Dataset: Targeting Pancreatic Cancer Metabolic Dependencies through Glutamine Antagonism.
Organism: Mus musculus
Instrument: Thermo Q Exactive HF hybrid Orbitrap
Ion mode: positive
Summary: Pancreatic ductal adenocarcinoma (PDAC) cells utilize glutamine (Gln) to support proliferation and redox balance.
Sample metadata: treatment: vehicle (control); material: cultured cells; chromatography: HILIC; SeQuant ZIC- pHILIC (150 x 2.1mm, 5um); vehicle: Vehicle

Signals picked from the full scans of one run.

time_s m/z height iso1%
695 76.022 1.3e5 -
695 121.915 1.1e5 -
695 386.067 1.1e5 -
695 307.992 1.0e5 -
695 130.023 9.4e4 -
695 147.044 9.2e4 -
695 121.958 9.2e4 -
695 76.021 3.7e4 -
695 268.103 3.4e4 -
696 78.051 8.9e4 -
696 117.066 8.5e4 -
696 239.139 6.5e4 -
696 99.056 5.4e4 -
696 745.591 4.0e4 -
696 88.022 3.9e4 -
696 194.118 3.7e4 -
698 212.038 1.4e5 -
698 121.936 1.2e5 -
698 78.028 9.9e4 -
698 233.076 9.9e4 -
698 158.154 8.9e4 -
698 134.045 8.7e4 -
698 477.068 8.6e4 -
698 276.154 6.5e4 -
698 815.697 6.2e4 -
698 116.071 5.9e4 -
698 200.619 3.9e4 -
698 749.623 3.6e4 -
698 108.012 3.6e4 -
698 121.892 3.5e4 -
698 190.071 3.2e4 -
698 246.181 3.2e4 -
699 103.956 1.1e5 -
699 235.634 5.0e4 -
699 167.048 4.3e4 -
700 72.045 1.0e5 -
700 88.076 9.0e4 -
700 78.027 6.8e4 -
700 78.038 6.6e4 -
700 211.984 3.8e4 -
700 391.181 3.4e4 -
700 484.105 3.4e4 -
702 148.004 2.1e5 -
702 272.171 4.6e4 -
702 263.087 3.7e4 -
702 760.616 3.5e4 -
702 160.181 3.2e4 -
703 169.986 2.0e5 -
703 359.203 9.9e4 -
703 400.229 8.2e4 -
703 228.196 6.5e4 -
703 301.143 6.3e4 -
703 380.111 4.0e4 -
703 128.071 3.4e4 -
704 246.155 5.3e4 -
704 212.207 4.6e4 -
704 146.165 3.9e4 -
704 381.073 3.8e4 -
704 499.049 3.1e4 -
706 121.935 9.6e4 -
706 116.034 8.3e4 -
706 100.076 6.4e4 -
706 177.025 5.3e4 -
706 148.027 5.1e4 -
706 69.034 4.8e4 -
707 212.151 1.6e5 -
707 148.093 1.2e5 -
707 306.129 8.8e4 -
707 204.134 5.6e4 -
707 315.157 4.2e4 -
707 546.201 3.3e4 -
709 212.039 1.5e5 -
709 101.060 7.6e4 -
709 202.071 5.1e4 -
709 84.059 3.5e4 -
710 568.183 1.8e5 20
710 135.067 1.7e5 -
710 78.062 5.9e4 -
710 177.025 5.2e4 -
710 219.097 4.5e4 -
710 333.176 3.9e4 -
710 212.829 3.1e4 -
711 121.936 1.6e5 -
711 78.050 1.2e5 -
711 78.028 9.8e4 -
711 85.029 9.1e4 -
711 487.752 8.5e4 -
711 492.239 7.4e4 -
711 103.052 7.4e4 -
711 79.042 4.9e4 -
711 472.156 4.8e4 -
711 263.073 4.8e4 -
711 815.633 4.8e4 -
711 359.147 4.3e4 -
711 328.111 4.3e4 -
711 147.634 3.2e4 -
713 88.058 2.0e5 -
713 170.042 2.0e5 -
713 120.045 1.3e5 -
713 267.097 1.2e5 -
713 425.043 1.0e5 -
713 131.034 8.8e4 -
713 748.616 8.3e4 42
713 212.065 8.3e4 -
713 226.037 8.1e4 -
713 80.050 7.1e4 -
713 470.143 5.2e4 -
713 130.024 4.7e4 -
713 113.000 4.7e4 -
713 198.038 4.0e4 -
713 156.964 3.6e4 -
713 96.064 3.4e4 -
713 353.051 3.2e4 -
714 98.985 1.7e5 -
714 121.914 1.4e5 -
714 78.052 1.0e5 -
714 121.891 4.5e4 -
714 177.090 4.1e4 -
714 106.069 3.6e4 -
715 121.959 1.3e5 -
715 78.039 1.0e5 -
715 88.076 9.8e4 -
715 185.115 4.4e4 -
715 266.123 4.1e4 -
715 190.082 3.1e4 -
717 78.027 1.3e5 -
717 375.089 5.6e4 -
717 378.013 5.0e4 -
717 165.100 3.4e4 -
718 193.134 4.9e4 -
718 288.104 3.9e4 -
718 782.564 3.3e4 -
719 345.105 2.0e5 -
719 513.137 1.2e5 -
719 367.086 5.2e4 -
719 121.893 4.6e4 -
719 194.118 4.1e4 -
720 284.032 2.1e5 -
720 417.141 1.4e5 -
720 389.120 1.4e5 -
720 212.149 1.2e5 -
720 445.163 8.7e4 -
720 345.125 7.4e4 -
720 184.046 6.0e4 -
720 353.107 3.9e4 -
720 102.128 3.9e4 -
720 252.048 3.7e4 -
720 251.054 3.6e4 -
720 228.232 3.5e4 -
720 244.191 3.3e4 -
720 175.119 3.2e4 -
722 329.148 1.7e5 -
722 78.039 1.1e5 -
722 423.181 1.1e5 -
722 138.054 1.1e5 -
722 323.144 7.9e4 -
722 227.114 5.5e4 -
722 121.980 4.8e4 -
722 449.087 4.7e4 -
722 228.037 4.7e4 -
722 78.015 4.6e4 -
722 121.946 4.5e4 -
722 405.197 4.4e4 -
723 184.164 1.7e5 -
723 195.122 3.5e4 -
723 125.076 3.3e4 -
723 119.058 3.1e4 -
725 121.937 1.8e5 -
725 121.958 1.5e5 -
725 78.051 1.3e5 -
725 473.137 7.8e4 -
725 361.073 6.0e4 -
725 292.102 5.5e4 -
725 301.126 4.8e4 -
725 507.110 3.8e4 -
725 260.027 3.5e4 -
725 93.761 3.1e4 -
726 104.107 1.7e5 -
726 116.034 1.3e5 -
726 74.024 1.2e5 -
726 178.008 1.1e5 -
726 183.485 1.1e5 33
726 184.665 1.1e5 -
726 138.058 1.0e5 -
726 421.109 8.2e4 -
726 163.133 6.4e4 -
726 135.042 6.0e4 -
726 166.026 5.9e4 -
726 78.017 5.1e4 -
726 121.966 4.8e4 -
726 121.981 4.5e4 -
726 491.156 4.4e4 -
726 443.092 4.4e4 -
726 78.046 4.1e4 -
726 183.020 4.1e4 -
726 427.150 3.9e4 -
726 78.055 3.6e4 -
726 176.056 3.5e4 -
726 71.073 3.5e4 -
726 423.073 3.2e4 -
